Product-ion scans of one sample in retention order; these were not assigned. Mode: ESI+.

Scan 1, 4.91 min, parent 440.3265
93.0775:69 95.0836:55 144.0997:60 438.1869:100

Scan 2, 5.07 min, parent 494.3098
98.9889:5 104.1086:32 105.1125:4 125.0005:23 149.1308:3 184.0763:100 185.0822:6 186.0784:4 258.1124:5 311.2704:7 476.3159:17 477.3279:3

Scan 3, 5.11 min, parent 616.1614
327.2191:4 393.9752:3 457.9656:3 498.1462:12 499.1508:3 540.0071:3 543.1453:5 555.1633:11 556.1674:4 557.1670:100 558.0257:4 558.1680:50 559.1723:7 572.1707:2 614.1857:13

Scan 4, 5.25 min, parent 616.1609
250.9961:5 302.0912:4 307.0319:4 329.1464:5 477.9956:4 498.1451:14 528.1486:5 540.0165:7 543.1611:4 554.1336:4 555.1552:10 556.1548:3 557.1605:100 558.1620:41 559.1725:6 572.1606:8 573.1707:7 614.1791:18

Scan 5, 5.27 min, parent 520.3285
104.1081:24 125.0026:12 166.0635:3 184.0756:100 185.0769:6 258.1108:8 337.2775:7 443.2572:3 502.3264:18 503.3358:7

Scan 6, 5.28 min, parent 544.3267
104.1082:28 105.1125:2 125.0019:21 184.0759:100 185.0796:6 258.1105:9 361.2697:3 483.2487:5 526.3275:18 527.3334:6

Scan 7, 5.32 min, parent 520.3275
104.1086:24 124.9975:15 184.0745:100 185.0767:9 313.2803:15 314.2750:7 337.2661:9 338.2761:4 459.2538:10 502.3278:13 518.3378:4

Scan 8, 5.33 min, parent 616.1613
184.0770:5 212.0558:5 283.0131:4 337.1059:5 498.1465:11 528.1479:5 539.9949:4 543.1428:4 544.1485:5 555.1754:10 556.1718:6 557.1678:100 558.1665:50 559.1744:15 572.1521:11 573.1978:4 574.1547:5 614.1768:14

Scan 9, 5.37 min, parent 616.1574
147.1194:5 205.0503:4 457.9948:4 497.1667:3 498.1523:8 499.1552:6 528.1722:6 529.1760:3 555.1566:9 556.1662:4 557.1625:100 558.1705:45 559.1694:12 572.1517:9 573.1375:7 587.1660:5 591.5435:4 614.1761:16

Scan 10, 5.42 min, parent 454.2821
95.0872:4 109.1100:2 116.9955:3 239.2596:2 282.2808:17 283.2768:12 313.2743:100 314.2802:28 315.2745:2

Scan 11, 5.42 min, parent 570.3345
91.0551:3 98.9847:7 104.1069:24 105.0705:4 125.0009:9 157.0996:3 184.0753:100 185.0760:7 190.0721:4 241.1503:3 258.1130:3 385.2693:11 386.2779:13 387.2904:8 552.3494:15 553.3457:5 554.3486:4 568.3665:3

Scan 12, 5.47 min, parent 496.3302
104.1090:23 125.0021:16 184.0767:100 185.0780:6 258.1114:6 313.2757:15 314.2788:3 419.2579:3 478.3296:21 479.3365:6

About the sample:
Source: Mus musculus
Acquired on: micrOTOF-Q II
Preparation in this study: Heart tissue extracted into aqueous and organic phases; analysed by LC-MS on a micrOTOF-Q II.
This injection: material: heart tissue; strain: C3H/HeJ; treatment: infected with Trypanosoma cruzi; extract: aqueous
Dataset: Determinants of Chagas disease progression
